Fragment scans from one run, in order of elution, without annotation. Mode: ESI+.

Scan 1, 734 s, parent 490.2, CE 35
148.0 100
342.9 13
473.3 8

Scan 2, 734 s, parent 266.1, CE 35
248.1 100

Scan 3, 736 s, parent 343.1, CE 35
324.9 100
288.9 6
237.1 5
180.9 5
162.9 4

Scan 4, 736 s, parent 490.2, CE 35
148.0 100
361.0 11
379.1 6
378.3 6
360.2 6
473.3 4
296.2 4

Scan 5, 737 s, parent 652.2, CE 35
324.9 100
289.0 58
486.9 41
472.0 23
306.7 22
553.9 15
288.3 14
486.2 14
342.9 10
450.9 9
271.1 8
339.1 7
259.0 6
489.0 6
252.7 5
366.2 5
468.9 4

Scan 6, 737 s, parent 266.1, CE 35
248.1 100

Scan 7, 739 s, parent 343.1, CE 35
324.9 100
288.9 5
163.0 4

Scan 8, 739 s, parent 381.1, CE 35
290.4 100
363.2 13
362.3 10
219.3 9
200.9 9
209.1 5
267.1 4
255.1 4
337.2 4

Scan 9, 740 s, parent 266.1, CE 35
248.1 100

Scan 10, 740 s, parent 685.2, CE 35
667.0 100
324.9 59
326.2 48
341.2 41
668.0 35
486.5 33
312.8 31
649.0 28
395.0 18
487.3 16
258.3 16
650.1 16
565.1 16
580.8 14
429.1 14
635.4 14
436.3 13
343.0 13
625.1 11
439.2 9
457.2 8
594.6 8

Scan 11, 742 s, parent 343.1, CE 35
324.9 100
288.8 5

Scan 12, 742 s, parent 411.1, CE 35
219.0 100
230.9 81
393.2 23
351.3 19
249.0 17
307.4 16
394.0 13
221.2 9
320.8 9
298.6 5
261.3 5
291.1 5
291.8 4

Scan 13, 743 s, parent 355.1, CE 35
193.0 100
156.9 52
175.0 47
318.9 14
174.4 12
301.1 10
127.0 5
129.0 5

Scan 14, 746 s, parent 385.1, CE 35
192.9 100
174.8 77
156.9 76
288.9 56
349.0 23
330.9 14
367.0 12
126.9 12
139.0 8
271.0 6
129.0 5
288.2 4

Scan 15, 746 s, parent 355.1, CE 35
192.8 100
174.9 52
156.9 50
319.1 14
301.1 12
336.8 8
318.5 8
288.8 6
127.0 5

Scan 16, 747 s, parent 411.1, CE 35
231.0 100
249.0 68
392.3 23
374.2 19
393.0 16
289.2 15
219.1 14
265.1 13
375.5 12
351.2 11
325.1 10
285.4 10
308.4 8
401.8 8
173.2 8
291.1 7
330.6 6
190.9 5

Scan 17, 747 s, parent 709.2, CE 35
546.4 100
529.0 98
690.4 96
547.1 60
355.3 54
523.3 53
458.4 48
385.0 45
301.1 43
367.2 43
463.4 43
335.0 38
691.1 35
348.4 34
545.7 34
673.6 34
480.7 25
312.5 22
205.0 15
498.8 14
337.0 14
354.6 12

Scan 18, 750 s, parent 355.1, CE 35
193.0 100
174.8 57
156.9 47
318.8 28
288.9 19
300.9 14
336.9 13
126.9 9
162.9 5

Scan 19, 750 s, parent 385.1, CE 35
192.9 100
174.9 74
157.0 73
288.9 69
348.9 27
367.1 25
126.9 15
331.0 12
129.0 9
156.3 8
139.0 8
271.1 5

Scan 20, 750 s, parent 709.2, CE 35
546.2 100
547.1 68
545.3 61
537.3 49
367.0 47
612.8 22
224.2 21
689.5 18
511.0 17
408.5 17
381.2 16
497.3 14
385.0 14
384.3 13
319.0 12
662.6 11
334.0 10
204.1 10
292.2 10
246.8 9
480.9 8
517.0 8

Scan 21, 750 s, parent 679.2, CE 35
543.2 100
354.9 99
324.9 52
288.9 44
301.1 30
517.0 27
318.8 24
305.4 18
271.0 14
486.9 13
660.5 12
467.4 12
498.1 11
291.6 11
580.7 9
307.1 9
516.3 9
535.7 8
485.9 6
497.4 4

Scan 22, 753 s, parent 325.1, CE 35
290.0 100
272.0 31
289.4 24
253.9 12
259.9 12
308.0 12
162.9 11
145.8 7
163.9 7
224.0 6
127.0 5
217.7 5
144.8 4

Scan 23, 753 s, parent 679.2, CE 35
543.3 100
325.1 87
354.6 72
355.3 51
517.0 43
319.0 41
288.8 27
337.1 26
621.6 19
259.0 12
661.7 8
271.1 7
580.8 6
306.8 6
444.9 5
662.5 5
348.0 5

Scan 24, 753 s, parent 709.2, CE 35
546.2 100
529.2 55
367.1 53
547.1 44
580.4 38
709.6 35
364.1 26
531.9 24
512.2 20
318.7 19
690.3 18
648.8 17
384.6 15
385.2 14
288.8 11
691.1 11
231.2 11
355.0 10
457.3 9
545.2 9
577.5 9
421.3 8

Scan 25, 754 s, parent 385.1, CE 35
193.0 100
174.9 82
156.9 79
288.9 64
366.9 29
348.9 23
126.9 13
294.7 9
331.0 9
128.9 6
139.0 5
271.0 5
277.0 4

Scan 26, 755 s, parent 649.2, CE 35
325.0 100
288.9 26
271.0 12
486.8 9
253.1 8
630.5 6
222.9 6
241.2 5
258.5 5
259.2 4

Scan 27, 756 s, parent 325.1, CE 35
290.0 100
289.4 30
271.9 26
254.0 11
308.0 10
259.5 9
162.9 9
260.2 6
164.0 6
248.0 5

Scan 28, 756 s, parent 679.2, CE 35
543.3 100
325.0 89
354.3 36
319.1 30
355.0 30
516.9 26
406.1 20
679.5 15
515.7 13
499.2 13
289.0 13
325.8 13
486.4 12
567.8 11
295.0 10
498.2 10
271.1 9
253.1 8
222.9 5

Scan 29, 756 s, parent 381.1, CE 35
219.0 100
200.9 34
362.9 22
290.9 17
258.0 16
218.0 14
263.0 12
308.4 11
234.9 10
346.1 7
158.0 7
214.0 5

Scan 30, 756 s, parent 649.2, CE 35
325.3 100
489.3 94
369.5 79
383.6 70
487.9 65
341.4 62
367.2 55
520.4 39
368.4 31
384.6 19
459.1 14

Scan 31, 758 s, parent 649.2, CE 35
325.0 100
288.8 12
271.0 11

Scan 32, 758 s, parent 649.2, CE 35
325.0 100
327.0 63
383.2 50
545.3 33
288.7 20
242.3 13
487.8 12
282.5 8

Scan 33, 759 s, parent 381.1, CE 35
219.0 100
362.2 22
290.8 20
158.1 16
363.3 14
200.9 12
235.3 9
245.9 8
277.1 6
321.0 5

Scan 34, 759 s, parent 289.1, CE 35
271.0 100
253.0 28
211.0 17
145.0 16
243.1 12
126.9 11
241.0 7
162.9 7
261.1 7
165.0 7
223.1 7
110.9 7
228.9 6
192.9 6
235.2 5
97.0 5
181.0 5
198.8 4
189.0 4
225.1 4
219.1 4

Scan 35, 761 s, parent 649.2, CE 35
489.2 100
631.5 89
296.1 52
505.7 45
545.2 38
447.2 38
517.8 34

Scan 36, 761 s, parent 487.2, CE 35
324.7 100
289.0 97
469.3 62
325.4 60
244.2 39
271.1 34
227.4 29
308.4 28
193.0 27
324.0 26
241.2 16
339.2 15
159.9 14
264.8 12
470.1 8
385.3 7
445.3 7
307.1 7
433.2 6
350.1 5
147.1 5

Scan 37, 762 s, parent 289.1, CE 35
271.0 100
252.9 33
126.9 23
210.9 11
241.1 11
243.1 9
144.8 9
223.0 9
181.0 8
162.7 7
96.9 7
229.1 6
259.2 6
207.2 6
261.1 6
165.1 6
175.2 5
225.1 5
168.9 5
134.9 5
199.0 5
193.1 5

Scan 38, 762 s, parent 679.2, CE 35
248.2 100
662.4 80
543.5 73
502.9 70
288.1 60
396.8 58
441.4 45
518.1 16

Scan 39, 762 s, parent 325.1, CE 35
290.8 100
272.9 22
288.8 17
309.0 10
261.1 9
255.0 9
163.0 7
260.4 6
271.0 5
252.9 5
126.9 5
259.0 4
164.9 4

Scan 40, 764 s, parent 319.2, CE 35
160.0 100

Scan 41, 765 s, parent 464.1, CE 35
325.1 100
446.2 49
284.0 35
301.9 24
288.9 22
301.2 18
209.9 9
286.2 7
447.1 5
211.0 5
216.7 5
240.7 4

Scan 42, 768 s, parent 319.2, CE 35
160.0 100

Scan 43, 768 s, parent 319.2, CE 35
160.0 100
161.0 96

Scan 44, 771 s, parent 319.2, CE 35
160.0 100

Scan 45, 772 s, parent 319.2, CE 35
160.0 100
161.0 96

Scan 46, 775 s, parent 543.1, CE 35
381.2 100
363.1 14

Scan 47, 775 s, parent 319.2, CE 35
160.0 100
161.0 99

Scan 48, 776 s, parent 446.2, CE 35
283.9 100
428.2 84
288.9 50
266.1 47
325.0 44
145.0 23
324.4 19
127.0 11
258.5 9
388.8 8
343.0 7
162.9 7
416.2 6
437.9 6
271.1 5
306.7 5
429.3 4

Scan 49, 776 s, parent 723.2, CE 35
560.3 100
542.0 52
399.0 45
543.4 36
439.4 34
561.5 31
524.2 26
364.3 25
704.6 20
453.2 18
236.1 17
381.1 12
544.4 11
555.1 9
525.5 8

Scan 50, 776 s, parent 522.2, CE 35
324.6 100
325.2 89
487.2 75
486.5 72
297.3 61
461.5 60
298.4 59
163.0 47
270.6 41
504.3 33
180.1 32
505.4 26
460.1 24
342.9 23
271.5 19
268.4 18
334.4 17
393.0 16
288.9 16
372.2 14
476.1 14
223.0 11

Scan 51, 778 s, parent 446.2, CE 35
284.0 100
324.9 74
265.9 73
288.9 45
428.2 15
258.8 11
144.9 10
306.7 7
343.0 7
437.7 7
276.7 6
331.4 5
162.9 5
438.4 4
318.3 4

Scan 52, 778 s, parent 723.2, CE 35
470.3 100
560.1 26
551.6 25
309.5 23
561.1 22
715.0 17
705.3 14
559.3 12
441.0 12
310.3 11
524.2 11
543.0 11
440.3 10
236.3 7
546.3 4

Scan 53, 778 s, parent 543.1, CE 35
381.2 100
363.1 16

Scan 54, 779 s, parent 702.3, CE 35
539.2 100
510.1 55
378.1 34
348.3 26
419.6 25
543.1 18
539.9 17
522.0 17
215.1 17
312.1 15
360.1 14
509.0 11
473.9 9
530.6 6
478.0 6

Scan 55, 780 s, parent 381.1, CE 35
218.1 100
201.0 96
219.0 86

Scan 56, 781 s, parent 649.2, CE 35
324.9 100
288.9 24
486.7 21
276.8 16
270.9 11
343.1 9
630.9 6
383.5 5
287.3 5
325.6 4

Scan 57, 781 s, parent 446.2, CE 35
284.1 100
265.8 56
324.9 54
288.9 34
342.9 28
144.8 23
283.4 20
339.2 19
258.8 18
307.0 13
428.3 12
162.6 12
246.5 11
324.2 10
271.3 10
437.5 9
350.3 8
184.9 4
331.0 4

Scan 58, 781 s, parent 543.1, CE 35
381.1 100
363.0 19

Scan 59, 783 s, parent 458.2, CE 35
277.7 100
134.3 43
295.9 15
145.2 14
271.1 11

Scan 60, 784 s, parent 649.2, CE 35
325.0 100
486.8 64
289.1 15
288.4 11
306.5 9
630.9 6
612.7 6
398.8 6
307.2 6
545.2 5
533.7 5
270.7 4

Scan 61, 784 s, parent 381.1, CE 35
219.0 100
218.0 81
201.0 74
128.0 5

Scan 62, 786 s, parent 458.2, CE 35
134.0 100
288.2 48
423.2 39

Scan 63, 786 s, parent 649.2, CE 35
324.9 100
487.1 23
288.9 22
486.4 17
631.3 8
450.7 8
259.0 6
271.0 5
306.4 5
366.4 5

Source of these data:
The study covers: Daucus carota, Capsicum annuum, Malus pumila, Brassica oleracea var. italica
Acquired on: LTQ-FT (Thermo Fisher Scientific)
Sample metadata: organism: Citrus unshiu; tissue: peeled fruit; isolate: KDRI2022_SE62_KP010
Data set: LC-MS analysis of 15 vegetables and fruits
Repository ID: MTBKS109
